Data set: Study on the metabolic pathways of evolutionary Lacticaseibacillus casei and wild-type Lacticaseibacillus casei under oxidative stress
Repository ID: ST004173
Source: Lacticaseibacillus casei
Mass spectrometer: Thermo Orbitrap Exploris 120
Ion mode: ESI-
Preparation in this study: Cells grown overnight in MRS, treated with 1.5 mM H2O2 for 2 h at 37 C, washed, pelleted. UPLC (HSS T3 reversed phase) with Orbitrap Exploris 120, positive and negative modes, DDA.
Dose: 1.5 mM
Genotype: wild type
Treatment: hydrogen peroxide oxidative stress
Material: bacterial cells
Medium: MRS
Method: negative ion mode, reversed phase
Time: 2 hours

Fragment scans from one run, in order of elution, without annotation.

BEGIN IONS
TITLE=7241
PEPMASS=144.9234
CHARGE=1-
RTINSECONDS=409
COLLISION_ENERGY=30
100.9336 999
101.9338 22
END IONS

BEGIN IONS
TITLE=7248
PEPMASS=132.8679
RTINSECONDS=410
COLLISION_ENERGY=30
100.9336 258
115.9207 999
132.8679 321
END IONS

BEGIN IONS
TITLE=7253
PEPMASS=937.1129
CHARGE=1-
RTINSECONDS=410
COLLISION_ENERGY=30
99.9258 42
100.9336 999
101.9338 25
116.9289 62
144.9236 294
152.9967 31
171.0075 25
226.9481 48
END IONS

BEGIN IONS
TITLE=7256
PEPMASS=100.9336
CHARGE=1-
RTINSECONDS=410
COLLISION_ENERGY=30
99.9259 13
100.9336 999
END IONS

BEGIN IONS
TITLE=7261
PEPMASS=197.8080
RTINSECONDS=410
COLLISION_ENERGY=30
160.8422 276
162.8391 732
197.8080 999
END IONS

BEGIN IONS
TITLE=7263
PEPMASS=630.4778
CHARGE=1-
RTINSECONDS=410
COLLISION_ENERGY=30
364.2522 999
365.2564 45
378.2693 51
END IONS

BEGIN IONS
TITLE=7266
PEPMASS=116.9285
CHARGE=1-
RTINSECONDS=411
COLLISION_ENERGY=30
99.9257 23
116.9286 999
END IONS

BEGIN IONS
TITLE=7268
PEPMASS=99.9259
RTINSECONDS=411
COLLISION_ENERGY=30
83.9308 32
99.9258 999
END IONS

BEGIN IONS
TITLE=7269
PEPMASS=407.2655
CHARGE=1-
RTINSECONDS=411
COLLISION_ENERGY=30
175.1160 999
231.1425 163
275.1515 23
338.7600 31
389.2550 61
END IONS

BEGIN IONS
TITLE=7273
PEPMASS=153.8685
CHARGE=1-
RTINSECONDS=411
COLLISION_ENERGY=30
100.8718 7
130.8241 8
153.8686 999
END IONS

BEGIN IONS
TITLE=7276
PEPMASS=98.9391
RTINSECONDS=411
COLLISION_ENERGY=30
97.9312 14
98.9068 6
98.9391 999
99.0088 7
END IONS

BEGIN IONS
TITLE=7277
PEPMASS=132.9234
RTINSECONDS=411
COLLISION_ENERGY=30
100.9336 240
115.9207 999
116.9209 23
132.9234 322
END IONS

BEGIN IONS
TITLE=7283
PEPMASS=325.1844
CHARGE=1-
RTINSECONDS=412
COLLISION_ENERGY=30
116.9286 27
149.0967 27
163.1120 22
213.8659 14
226.9427 26
303.8496 12
321.0812 14
325.1819 999
END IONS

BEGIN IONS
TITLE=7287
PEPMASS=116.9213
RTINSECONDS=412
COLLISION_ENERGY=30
73.0296 256
99.9257 999
END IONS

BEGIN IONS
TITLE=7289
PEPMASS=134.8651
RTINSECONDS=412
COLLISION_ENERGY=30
117.9185 94
134.8658 999
END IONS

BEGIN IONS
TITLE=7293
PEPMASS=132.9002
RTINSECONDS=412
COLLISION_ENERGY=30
100.9337 261
115.9208 999
116.9207 21
132.9004 278
END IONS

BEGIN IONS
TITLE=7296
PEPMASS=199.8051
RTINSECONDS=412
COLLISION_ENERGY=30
99.9258 114
162.8393 548
164.8363 481
199.8051 999
END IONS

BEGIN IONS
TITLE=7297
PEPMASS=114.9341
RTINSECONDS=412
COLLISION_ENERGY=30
71.0140 6
97.9313 23
99.9258 42
114.9341 999
END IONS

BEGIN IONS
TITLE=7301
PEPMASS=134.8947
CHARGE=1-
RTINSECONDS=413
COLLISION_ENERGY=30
117.9180 5
134.8947 999
END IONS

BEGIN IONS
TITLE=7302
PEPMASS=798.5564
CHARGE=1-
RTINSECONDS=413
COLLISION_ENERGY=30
99.9258 34
116.9286 999
117.9289 24
END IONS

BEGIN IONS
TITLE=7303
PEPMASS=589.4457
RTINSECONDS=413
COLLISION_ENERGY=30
80.9654 26
241.2172 142
255.2331 999
256.2358 27
333.2106 346
347.2259 48
END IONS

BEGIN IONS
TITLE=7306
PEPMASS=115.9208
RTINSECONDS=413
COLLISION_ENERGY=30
99.9258 36
115.9207 999
END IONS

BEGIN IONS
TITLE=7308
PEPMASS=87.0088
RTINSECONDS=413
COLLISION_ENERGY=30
81.0889 33
87.0088 999
END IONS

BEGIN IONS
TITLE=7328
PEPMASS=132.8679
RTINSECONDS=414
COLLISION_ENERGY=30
100.9336 257
115.9207 999
132.8679 258
END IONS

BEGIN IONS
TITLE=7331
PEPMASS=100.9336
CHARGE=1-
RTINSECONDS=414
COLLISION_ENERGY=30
99.9259 14
100.9336 999
END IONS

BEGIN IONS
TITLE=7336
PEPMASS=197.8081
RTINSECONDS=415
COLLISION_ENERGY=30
160.8422 276
162.8392 730
197.8080 999
END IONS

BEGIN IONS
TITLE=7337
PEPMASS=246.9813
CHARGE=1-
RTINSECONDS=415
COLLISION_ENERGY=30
68.9956 24
130.9926 659
183.9300 25
226.9408 37
246.9811 999
END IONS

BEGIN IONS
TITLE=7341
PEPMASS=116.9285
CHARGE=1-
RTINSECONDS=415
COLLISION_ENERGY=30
99.9258 20
116.9287 999
END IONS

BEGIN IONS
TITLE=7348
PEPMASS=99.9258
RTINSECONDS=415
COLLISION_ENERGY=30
83.9309 37
99.9258 999
END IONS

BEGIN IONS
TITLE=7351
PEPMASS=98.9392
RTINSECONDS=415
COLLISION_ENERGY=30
97.9313 15
98.9070 6
98.9391 999
END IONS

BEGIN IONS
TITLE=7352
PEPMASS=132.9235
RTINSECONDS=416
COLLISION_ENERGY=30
100.9336 260
115.9207 999
116.9205 20
132.9234 342
END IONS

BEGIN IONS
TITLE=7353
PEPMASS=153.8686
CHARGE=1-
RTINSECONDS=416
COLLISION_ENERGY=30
94.1249 6
153.8687 999
END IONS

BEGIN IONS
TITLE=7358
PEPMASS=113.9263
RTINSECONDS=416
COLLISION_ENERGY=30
44.9982 34
46.0016 14
68.9958 5
97.9315 39
113.9263 999
END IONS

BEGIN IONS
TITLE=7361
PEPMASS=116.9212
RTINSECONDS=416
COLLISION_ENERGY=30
99.9257 999
END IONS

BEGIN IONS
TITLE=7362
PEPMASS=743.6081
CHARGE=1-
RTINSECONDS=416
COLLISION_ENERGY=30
116.9286 290
152.9958 414
255.2334 237
279.2339 218
281.2487 654
282.2521 314
283.2646 999
284.2675 634
696.6506 275
697.6578 791
END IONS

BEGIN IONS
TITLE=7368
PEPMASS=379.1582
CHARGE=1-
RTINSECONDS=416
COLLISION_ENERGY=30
84.9387 282
85.9388 147
99.9258 342
100.9258 132
100.9337 332
101.9337 159
116.9286 999
117.9288 482
318.1598 157
336.1709 298
END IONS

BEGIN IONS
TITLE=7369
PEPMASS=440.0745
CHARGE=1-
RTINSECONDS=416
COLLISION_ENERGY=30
160.8423 999
405.1080 48
440.0746 591
END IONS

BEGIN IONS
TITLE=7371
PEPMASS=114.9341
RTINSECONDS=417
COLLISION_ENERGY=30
71.0139 8
97.9313 21
99.9258 52
114.9341 999
END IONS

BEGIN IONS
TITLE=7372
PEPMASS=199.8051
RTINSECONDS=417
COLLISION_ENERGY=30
99.9258 107
162.8393 549
164.8363 495
199.8051 999
END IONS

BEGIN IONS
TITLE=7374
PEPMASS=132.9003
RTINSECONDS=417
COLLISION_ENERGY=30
100.9336 250
115.9207 999
116.9205 28
132.9005 191
END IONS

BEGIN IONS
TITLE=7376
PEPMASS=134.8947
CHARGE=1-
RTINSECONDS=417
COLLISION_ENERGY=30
117.9177 6
134.8946 999
END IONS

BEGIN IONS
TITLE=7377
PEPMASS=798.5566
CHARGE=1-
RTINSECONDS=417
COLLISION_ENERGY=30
99.9257 31
116.9285 999
117.9286 23
END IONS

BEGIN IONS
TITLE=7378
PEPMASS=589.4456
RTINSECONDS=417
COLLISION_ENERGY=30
80.9651 31
241.2173 157
255.2330 999
256.2372 21
333.2106 345
347.2242 52
END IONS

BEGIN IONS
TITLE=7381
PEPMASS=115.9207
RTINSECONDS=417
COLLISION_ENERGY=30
99.9258 33
115.9207 999
END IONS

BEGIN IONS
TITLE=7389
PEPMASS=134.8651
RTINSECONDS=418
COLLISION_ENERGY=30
117.9185 138
134.8660 999
END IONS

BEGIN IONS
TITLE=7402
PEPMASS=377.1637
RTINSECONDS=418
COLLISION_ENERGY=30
82.9443 252
97.9315 248
98.9390 229
104.9544 44
114.9341 875
128.8826 39
315.1633 87
333.1750 200
359.1544 56
377.1634 999
END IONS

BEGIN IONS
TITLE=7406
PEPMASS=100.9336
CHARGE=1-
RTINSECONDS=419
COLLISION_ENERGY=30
99.9257 16
100.9336 999
END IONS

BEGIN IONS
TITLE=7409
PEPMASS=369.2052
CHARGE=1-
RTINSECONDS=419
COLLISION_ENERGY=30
100.8116 442
116.9289 483
168.9898 999
227.0651 374
END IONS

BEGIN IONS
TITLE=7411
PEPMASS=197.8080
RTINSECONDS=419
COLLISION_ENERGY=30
160.8423 271
162.8392 747
197.8080 999
END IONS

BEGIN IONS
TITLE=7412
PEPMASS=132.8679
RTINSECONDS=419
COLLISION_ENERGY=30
100.9337 252
115.9208 999
132.8680 198
END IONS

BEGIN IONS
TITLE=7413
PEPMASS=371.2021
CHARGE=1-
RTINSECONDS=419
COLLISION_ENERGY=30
70.5681 576
103.5862 509
119.3465 512
174.8665 470
303.2007 999
END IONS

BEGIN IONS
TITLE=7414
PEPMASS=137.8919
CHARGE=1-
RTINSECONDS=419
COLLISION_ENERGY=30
48.9063 7
137.8918 999
END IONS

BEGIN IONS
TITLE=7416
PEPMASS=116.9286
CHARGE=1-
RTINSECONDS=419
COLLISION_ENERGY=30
99.9258 22
116.9287 999
END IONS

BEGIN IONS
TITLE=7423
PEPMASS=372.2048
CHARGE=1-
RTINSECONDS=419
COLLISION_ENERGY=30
67.4874 860
67.6140 827
103.7708 851
134.0651 999
202.0036 822
212.7455 859
261.2600 979
END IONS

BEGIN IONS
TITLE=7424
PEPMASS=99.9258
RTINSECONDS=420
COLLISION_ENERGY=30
83.9309 32
99.9258 999
END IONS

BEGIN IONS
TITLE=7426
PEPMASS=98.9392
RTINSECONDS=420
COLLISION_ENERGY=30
97.9314 15
98.9070 8
98.9392 999
99.0089 6
END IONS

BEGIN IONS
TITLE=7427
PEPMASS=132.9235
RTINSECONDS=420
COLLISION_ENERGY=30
100.9337 250
115.9207 999
116.9206 26
132.9234 320
END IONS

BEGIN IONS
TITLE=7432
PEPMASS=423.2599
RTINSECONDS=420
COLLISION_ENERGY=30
89.0244 999
134.9699 22
205.1596 162
END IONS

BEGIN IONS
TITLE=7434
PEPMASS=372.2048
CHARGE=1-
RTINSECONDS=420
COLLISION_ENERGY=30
50.7240 838
53.6909 999
63.1633 981
71.5176 896
167.1368 796
341.4761 827
END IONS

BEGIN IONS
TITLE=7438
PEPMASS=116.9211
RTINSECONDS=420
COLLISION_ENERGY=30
99.9258 999
END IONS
